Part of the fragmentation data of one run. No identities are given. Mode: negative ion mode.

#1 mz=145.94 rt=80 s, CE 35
++++ (above 50% of base peak): 102.92. +++ (20-50%): 102.90, 101.95, 87.92, 57.97. ++ (5-20%): 145.94, 123.95, 103.92, 102.95, 61.99.

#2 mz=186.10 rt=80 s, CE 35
++++ (above 50% of base peak): 186.10. +++ (20-50%): 156.06, 66.01, 61.99. ++ (5-20%): 140.87, 139.90, 139.87, 125.10, 112.98. + (below 5%): 122.89.

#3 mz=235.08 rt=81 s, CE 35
++++ (above 50% of base peak): 61.99. +++ (20-50%): 134.86. ++ (5-20%): 136.86, 103.92, 87.92. + (below 5%): 234.76, 146.94, 132.87.

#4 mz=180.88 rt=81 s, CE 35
++++ (above 50% of base peak): 180.88, 116.93, 57.97. ++ (5-20%): 180.81, 114.93, 59.97. + (below 5%): 137.91, 136.91, 136.86, 83.02.

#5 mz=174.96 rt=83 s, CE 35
++++ (above 50% of base peak): 146.96, 61.99. +++ (20-50%): 118.96. ++ (5-20%): 174.96, 147.97, 103.92. + (below 5%): 158.06, 129.05, 95.92.

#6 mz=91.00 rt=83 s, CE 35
++++ (above 50% of base peak): 87.67, 70.50, 67.72, 58.54, 57.68, 54.89, 51.73.

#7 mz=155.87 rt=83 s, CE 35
++++ (above 50% of base peak): 155.87, 57.97.

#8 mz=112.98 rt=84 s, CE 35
++++ (above 50% of base peak): 68.99. ++ (5-20%): 112.98.

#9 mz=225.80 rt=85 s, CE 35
++++ (above 50% of base peak): 125.90. +++ (20-50%): 225.80, 127.90, 123.90. ++ (5-20%): 181.01. + (below 5%): 126.90.

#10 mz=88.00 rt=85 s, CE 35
++++ (above 50% of base peak): 87.69, 87.68. +++ (20-50%): 81.05, 76.29, 72.88, 70.64, 59.08, 54.99, 53.75.

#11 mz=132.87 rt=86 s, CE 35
++++ (above 50% of base peak): 132.87.

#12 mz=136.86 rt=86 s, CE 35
++++ (above 50% of base peak): 136.86. + (below 5%): 137.02, 93.03.

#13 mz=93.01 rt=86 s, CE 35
++++ (above 50% of base peak): 66.00. ++ (5-20%): 93.01, 92.97, 92.93, 87.68, 87.68, 74.47, 68.70, 60.29, 51.33.

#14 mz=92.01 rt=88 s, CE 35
++++ (above 50% of base peak): 87.67, 66.00. +++ (20-50%): 87.68, 70.49, 62.06. ++ (5-20%): 82.23, 70.48, 50.51.

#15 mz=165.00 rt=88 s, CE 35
++++ (above 50% of base peak): 121.91. +++ (20-50%): 91.00, 63.00, 57.97. ++ (5-20%): 164.84, 66.01. + (below 5%): 137.94, 121.03, 121.01.

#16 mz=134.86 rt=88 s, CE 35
++++ (above 50% of base peak): 134.86.

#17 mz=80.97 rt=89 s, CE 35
++++ (above 50% of base peak): 80.92. ++ (5-20%): 80.97, 72.57, 70.60, 67.05, 65.28, 62.20, 62.04, 61.98, 57.64.

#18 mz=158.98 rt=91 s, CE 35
++++ (above 50% of base peak): 130.98, 102.99. +++ (20-50%): 57.97. ++ (5-20%): 131.98, 112.98, 103.99, 86.99, 68.99, 59.97. + (below 5%): 158.98.

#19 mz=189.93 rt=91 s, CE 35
++++ (above 50% of base peak): 145.94, 102.92, 101.95. +++ (20-50%): 146.94, 143.86, 102.95. ++ (5-20%): 161.87, 117.95, 103.92, 87.92.

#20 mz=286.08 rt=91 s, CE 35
++++ (above 50% of base peak): 112.98, 68.99.

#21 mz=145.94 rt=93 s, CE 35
++++ (above 50% of base peak): 102.92. +++ (20-50%): 102.90, 101.95, 87.92, 57.97. ++ (5-20%): 123.95, 103.92, 102.95, 61.99. + (below 5%): 145.94.

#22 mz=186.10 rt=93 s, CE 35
++++ (above 50% of base peak): 186.10. +++ (20-50%): 156.06, 66.01, 61.99. ++ (5-20%): 139.90, 139.87, 125.10. + (below 5%): 157.06, 140.87, 112.98.

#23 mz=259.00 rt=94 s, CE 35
++++ (above 50% of base peak): 221.84, 159.87, 154.99. +++ (20-50%): 223.84, 195.00, 175.00, 168.99, 157.87, 146.94, 102.95.

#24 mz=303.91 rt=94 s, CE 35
++++ (above 50% of base peak): 158.98, 130.98. +++ (20-50%): 145.94. ++ (5-20%): 259.92, 247.92, 189.93, 114.99, 102.99, 102.92, 101.95.

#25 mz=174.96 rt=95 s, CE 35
++++ (above 50% of base peak): 146.96, 61.99. +++ (20-50%): 118.96. ++ (5-20%): 174.95, 147.97, 103.92. + (below 5%): 158.06, 129.05, 95.92.

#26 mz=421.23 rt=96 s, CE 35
++++ (above 50% of base peak): 80.96. +++ (20-50%): 421.23.

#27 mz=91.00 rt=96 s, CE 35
++++ (above 50% of base peak): 87.68, 87.68, 82.83, 81.07, 81.04, 74.58, 70.63, 70.60, 64.79. +++ (20-50%): 62.75.

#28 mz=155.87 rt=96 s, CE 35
++++ (above 50% of base peak): 155.87, 57.97.

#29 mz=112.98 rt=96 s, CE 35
++++ (above 50% of base peak): 68.99. ++ (5-20%): 112.98.

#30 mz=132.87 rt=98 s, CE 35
++++ (above 50% of base peak): 132.87.

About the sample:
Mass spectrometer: Thermo Q Exactive Orbitrap
Study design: Retinal metabolite changes in transgenic Xenopus laevis after optic nerve crush injury, compared with sham surgery and uninjured contralateral controls. Retinas were sampled 12 and 27 days after injury, with pooled retinas per sample.
Run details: run type: blank
Dataset: Metabolomic analysis of Axon Regeneration in Xenopus laevis Retina
Repository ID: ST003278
